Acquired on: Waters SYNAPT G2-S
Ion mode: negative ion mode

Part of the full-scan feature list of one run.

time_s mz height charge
557 535.226 2.1e4 1
557 495.235 2.0e4 -
557 453.269 4.5e3 -
558 394.303 2.4e4 -
558 577.356 1.2e4 1
558 279.163 7.8e3 1
558 474.261 5.9e3 1
559 498.261 3.7e4 1
559 598.186 5.0e3 -
560 277.184 5.2e5 1
560 275.168 1.4e4 1
560 353.200 1.0e4 1
560 562.313 8.2e3 1
560 285.207 6.4e3 -
560 502.292 5.0e3 1
560 377.109 4.4e3 1
562 586.313 9.9e3 1
562 526.292 7.5e3 1
563 686.328 6.0e4 1
563 417.101 6.7e3 -
563 478.293 6.5e3 1
563 786.253 5.1e3 1
564 638.329 1.5e4 1
564 345.171 1.1e4 1
565 662.329 4.9e4 1
565 762.252 4.4e3 1
566 397.225 6.6e3 1
568 311.168 9.0e4 1
569 597.303 6.0e4 1
569 450.262 3.8e4 1
569 656.319 1.0e4 1
569 550.186 4.9e3 1
569 441.252 4.4e3 1
570 686.328 5.8e4 1
570 315.254 7.9e3 -
570 786.254 5.3e3 -
571 632.318 8.0e3 1
573 538.313 2.7e4 1
573 478.292 1.7e4 1
573 667.305 1.0e4 1
573 739.235 6.4e3 1
573 610.244 4.5e3 1
574 662.329 3.7e4 1
574 362.236 2.9e4 1
574 638.329 1.3e4 1
575 524.277 9.5e5 1
575 624.201 1.3e5 1
575 592.264 3.0e4 1
575 327.232 2.8e4 1
575 699.242 1.1e4 1
575 824.448 1.0e4 -
575 664.194 1.0e4 -
575 283.243 4.7e3 1
577 500.277 7.1e5 1
577 612.329 4.3e5 1
577 476.277 1.8e5 1
577 552.308 1.5e5 1
577 600.202 7.6e4 1
577 1067.606 7.0e4 1
577 684.258 5.9e4 1
577 576.202 2.1e4 1
577 844.513 2.1e4 1
577 568.264 1.4e4 1
577 656.317 9.7e3 1
577 1023.541 7.7e3 -
577 544.263 5.6e3 -
577 680.315 4.8e3 1
577 1166.645 4.7e3 1
577 800.448 4.4e3 -
578 303.232 3.8e4 1
578 1019.606 2.0e4 1
578 496.267 8.5e3 1
579 599.318 9.2e5 1
579 564.329 6.6e5 1
579 504.308 2.9e5 1
579 636.259 6.5e4 1
579 279.232 3.3e4 1
579 509.287 3.1e4 1
579 483.271 2.3e4 1
579 796.513 1.7e4 1
579 632.317 1.6e4 1
579 1131.657 4.4e3 1
580 588.329 3.0e5 1
580 528.308 1.2e5 1
580 660.258 3.2e4 1
580 820.514 7.9e3 1
580 608.318 5.0e3 -
581 524.277 7.6e5 1
581 1043.606 3.0e4 1
581 483.310 2.1e4 -
582 624.202 8.3e4 1
582 592.264 2.4e4 1
582 664.194 7.5e3 -
582 1091.605 4.4e3 1
584 612.329 2.8e5 1
584 552.308 1.2e5 1
584 684.259 3.9e4 1
584 844.513 8.5e3 1
584 680.316 4.8e3 1
585 500.277 5.8e5 1
585 600.201 6.0e4 1
585 421.225 4.7e4 1
585 293.179 2.9e4 1
585 568.264 1.7e4 -
586 476.277 2.4e5 1
586 576.202 2.6e4 -
586 544.264 9.7e3 1
587 588.329 1.5e5 1
587 528.308 7.3e4 1
587 526.292 5.2e4 1
587 660.258 2.1e4 1
587 1019.604 5.6e3 1
587 626.216 5.5e3 -
587 820.512 4.4e3 -
588 388.252 4.4e4 1
588 585.303 8.2e3 1
588 796.513 6.6e3 1
588 834.528 5.0e3 1
589 564.329 3.7e5 1
589 504.308 2.1e5 1
589 636.259 4.7e4 1
589 270.207 3.3e4 1
589 810.529 1.6e4 1
589 338.194 4.5e3 -
589 632.315 4.4e3 1
590 554.323 9.5e3 1
590 686.274 5.2e3 -
591 295.227 1.6e4 1
593 221.155 1.6e5 -
593 280.622 7.9e3 2
595 614.330 1.4e5 1
595 502.293 3.1e4 1
595 526.292 2.2e4 1
595 714.253 1.2e4 1
595 485.326 8.2e3 1
595 464.278 4.4e3 -
595 602.217 4.4e3 -
596 291.200 3.4e5 1
596 325.184 7.3e4 1
596 640.345 6.4e3 1
596 359.187 6.3e3 -
597 452.277 1.8e5 1
597 552.202 2.3e4 1
597 255.233 1.5e4 -
597 520.265 1.2e4 1
598 590.344 1.2e5 1
598 530.323 4.7e4 1
598 662.274 1.7e4 1
598 836.544 1.1e4 1
598 305.248 6.4e3 1
598 997.621 6.0e3 -
598 552.329 4.5e3 1
600 540.329 2.4e5 1
600 480.308 1.1e5 1
600 612.259 2.7e4 1
600 786.529 1.7e4 1
600 525.364 9.8e3 -
601 697.354 7.7e3 1
601 526.292 5.6e3 1
602 584.319 2.6e4 1
603 337.205 7.3e3 1
604 502.292 2.5e4 1
604 465.303 6.5e3 1
606 740.269 6.0e3 1
607 640.345 7.7e4 1
607 590.345 2.9e4 1
607 530.324 1.5e4 -
608 452.278 1.9e6 1
608 552.202 3.9e5 1
608 905.560 4.3e4 -
608 520.264 2.3e4 1
608 997.622 1.0e4 1
608 766.464 9.1e3 1
608 307.194 6.8e3 1
608 592.195 6.2e3 1
609 255.233 5.3e4 1
609 573.206 6.7e3 -
609 948.553 5.0e3 1
610 947.607 8.5e4 1
610 973.622 1.2e4 1
610 578.218 7.0e3 -
611 478.293 1.0e5 1
611 786.529 2.7e4 1
611 975.636 8.1e3 1
612 540.329 1.5e6 1
612 480.308 1.0e6 1
612 612.259 6.0e4 1
612 1035.659 4.1e4 1
612 968.611 9.8e3 1
612 481.256 5.8e3 1
613 610.334 2.1e4 1
613 1061.674 6.8e3 1
613 613.334 5.3e3 -
614 566.345 1.9e5 1
614 506.324 7.8e4 1
614 638.275 1.6e4 1
614 528.308 1.3e4 1
614 812.544 6.4e3 1
615 503.264 1.6e4 1
617 524.298 6.6e3 -
619 447.302 1.5e4 1
620 379.315 2.3e5 1
620 578.218 1.6e5 1
620 979.573 2.4e4 1
620 479.240 2.2e4 -
620 425.320 8.6e3 1
620 880.595 8.1e3 -
620 576.223 5.4e3 -
620 573.206 5.2e3 1
620 618.210 4.5e3 1
621 478.293 1.1e6 1
621 281.248 3.0e4 1
621 546.280 1.6e4 1
622 339.199 4.5e4 1
622 205.160 2.4e4 -
622 999.638 1.3e4 1
622 303.200 1.1e4 1
622 489.276 5.7e3 1
623 599.318 5.2e5 1
623 436.282 1.5e4 1
623 301.165 7.6e3 -
623 536.371 6.0e3 -
624 566.345 3.5e5 1
624 506.324 2.0e5 1
624 638.275 3.0e4 1
624 455.264 2.5e4 1
624 812.544 7.0e3 1
624 826.559 5.4e3 1
626 643.316 1.1e4 1
626 596.391 9.9e3 1
629 526.350 7.0e3 1
629 667.305 6.8e3 1
629 466.328 6.2e3 1
630 536.298 9.0e3 1
631 249.149 1.4e4 -
632 699.243 6.8e3 1
632 390.267 5.5e3 -
633 624.350 1.0e4 1
633 504.308 7.1e3 -
634 554.345 7.3e3 -
636 466.294 5.0e4 1
636 642.360 1.3e4 1
636 566.217 5.3e3 -
636 490.294 4.3e3 -
637 305.215 2.3e5 -
637 307.212 1.0e4 -
637 969.550 7.9e3 1
637 592.359 5.7e3 1
637 619.317 5.4e3 -
639 473.281 9.1e5 1
639 457.250 5.0e3 1
639 541.268 4.4e3 -
641 554.345 4.1e4 1
641 494.324 2.4e4 1
641 638.365 6.9e3 1
641 626.275 4.8e3 1
642 552.366 6.0e3 1
642 492.345 4.5e3 1
643 306.218 3.3e4 -
644 275.201 1.8e4 1
644 917.529 4.9e3 1
645 336.254 1.1e4 -
645 479.220 8.2e3 1
648 642.361 1.8e5 1
648 742.285 1.3e4 1
648 398.269 6.5e3 -
650 431.264 1.3e4 -
652 664.417 6.3e3 1
653 480.309 2.2e5 1
653 580.234 3.2e4 1
653 283.264 1.7e4 1
653 573.207 1.1e4 1
653 548.296 7.7e3 1
656 465.303 8.5e4 1
656 251.201 1.7e4 -
657 612.350 2.9e4 1
658 457.280 3.9e4 1
658 557.205 5.4e3 1
658 525.267 4.9e3 -
659 568.361 6.2e4 1
659 508.340 3.1e4 1
659 524.298 1.3e4 -
659 640.291 7.0e3 1
661 257.228 8.1e4 1
661 401.142 2.0e4 -
661 467.305 6.8e3 1
662 301.217 1.3e6 1
662 369.204 2.5e4 1
662 203.180 5.7e3 -
662 744.561 5.2e3 1
662 506.324 4.9e3 -
665 548.295 1.3e4 1
666 480.308 1.7e6 1
666 580.233 3.6e5 1
666 283.264 4.4e4 1
666 983.603 2.2e4 1
666 961.622 2.1e4 1
666 578.239 1.1e4 1
667 277.217 1.4e5 1
667 377.142 5.9e3 1
669 312.254 1.5e4 -
669 594.340 8.4e3 1
670 444.311 8.0e3 -
670 744.560 5.0e3 1
670 345.204 4.6e3 1
672 337.311 7.3e3 1
673 311.295 1.2e4 1
674 568.361 3.5e5 1
674 508.339 2.2e5 1
674 506.324 3.4e4 1
674 640.291 2.6e4 1
675 315.232 4.3e4 1
675 271.228 1.4e4 1
675 898.542 6.8e3 1
676 327.233 3.2e6 1
676 283.243 4.4e5 1
676 850.593 6.5e4 1
676 427.157 6.3e4 1
676 677.453 1.7e4 1
676 191.181 1.2e4 -
676 784.489 1.1e4 1
676 249.186 5.7e3 -
677 338.270 4.4e4 -
677 395.220 2.1e4 1
677 229.196 1.5e4 1
677 489.311 1.4e4 -
677 834.504 1.0e4 1
678 671.266 5.2e3 -
679 326.270 2.7e4 -
679 681.294 1.8e4 -
683 253.217 6.5e4 -
684 297.243 1.1e4 -
684 603.352 8.3e3 1
684 800.505 7.1e3 1
685 303.233 2.5e6 1
685 259.243 4.4e4 1
685 403.157 4.4e4 1
685 371.219 3.0e4 1
685 464.313 1.9e4 -
685 629.453 1.4e4 -
685 826.593 6.3e3 1
685 205.196 5.3e3 -
685 321.227 4.4e3 1
686 352.285 3.3e4 1
686 399.253 7.2e3 -
686 353.142 4.8e3 -
687 564.329 6.8e3 1
689 329.248 9.2e5 1
689 429.173 3.0e4 1
689 397.235 1.3e4 1
689 392.316 1.2e4 -
689 489.311 1.0e4 1
689 285.258 8.0e3 -
691 924.556 7.7e3 1
692 279.233 3.3e6 1
692 319.231 1.0e5 1
692 379.158 7.4e4 1
692 347.220 2.4e4 1
692 734.474 1.1e4 1
692 581.453 7.6e3 -
692 194.906 7.1e3 -
692 216.854 6.2e3 1
692 494.324 5.2e3 1
694 367.227 4.3e4 -
694 555.383 1.7e4 1
698 329.248 1.7e5 1
698 285.258 9.8e3 -
698 241.217 5.7e3 -
698 397.235 5.0e3 -
699 355.264 6.1e4 1
702 305.248 3.1e5 1
702 405.173 1.2e4 1
702 351.254 7.9e3 1
702 373.235 4.8e3 1
703 267.233 1.6e4 1
711 331.264 9.1e4 1
711 305.248 4.1e4 1
712 368.316 4.8e3 -
717 394.332 9.2e3 1
718 357.280 1.6e5 1
718 299.259 2.3e4 1
718 530.303 6.4e3 -
719 255.233 1.1e6 1
719 355.158 7.0e4 1
719 116.929 4.2e4 -
719 489.259 2.0e4 1
719 323.220 9.6e3 1
719 419.179 5.2e3 1
720 354.301 1.1e4 1
721 117.929 4.5e3 1
722 281.249 1.9e6 1
722 381.173 6.3e4 1
722 216.854 1.0e4 -
722 194.906 9.8e3 -
722 349.236 9.8e3 1
728 407.189 2.3e4 1
729 307.264 1.2e5 1
729 327.254 1.4e4 1
730 255.233 1.6e4 1
731 924.557 3.1e4 1
